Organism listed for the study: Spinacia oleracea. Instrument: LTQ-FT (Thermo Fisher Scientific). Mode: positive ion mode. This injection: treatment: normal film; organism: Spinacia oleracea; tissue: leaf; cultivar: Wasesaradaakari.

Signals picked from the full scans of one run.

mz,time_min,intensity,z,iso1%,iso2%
614.279,42.09,1.6e4,-,-,-
254.175,42.09,9.7e3,-,-,-
213.149,42.09,9.2e3,-,-,-
1105.712,42.11,1.4e4,-,-,-
308.001,42.14,1.9e4,1,19,-
789.818,42.14,1.7e4,-,-,-
502.618,42.14,1.3e4,-,-,-
614.304,42.17,2.2e4,-,-,-
394.913,42.17,1.3e4,-,-,-
502.611,42.17,1.3e4,-,-,-
691.108,42.20,2.0e4,-,-,-
552.894,42.20,1.6e4,-,-,-
394.926,42.20,1.2e4,-,-,-
1039.678,42.20,1.1e4,-,-,-
1222.914,42.20,9.9e3,1,69,-
614.314,42.23,2.0e4,-,-,-
1128.619,42.23,1.6e4,1,65,27
921.458,42.23,1.2e4,-,-,-
812.420,42.23,1.0e4,-,-,-
759.575,42.25,2.6e4,-,-,-
552.885,42.25,1.7e4,-,-,-
1105.742,42.25,1.2e4,-,-,-
502.598,42.28,1.0e4,-,-,-
859.527,42.28,9.8e3,-,-,-
394.921,42.31,1.4e4,-,-,-
381.036,42.31,1.2e4,-,-,-
368.593,42.31,9.8e3,-,-,-
351.787,42.34,2.0e4,1,37,-
504.310,42.34,1.5e4,-,-,-
309.998,42.37,1.8e4,-,-,-
350.117,42.40,2.8e4,1,21,-
352.291,42.43,1.5e4,2,47,-
811.533,42.43,1.0e4,-,-,-
502.604,42.43,8.5e3,-,-,-
789.812,42.46,1.6e4,-,-,-
1105.716,42.46,1.4e4,-,-,-
394.911,42.46,1.3e4,-,-,-
921.440,42.46,1.3e4,-,-,-
425.288,42.46,1.2e4,-,-,-
522.284,42.49,9.9e3,-,-,-
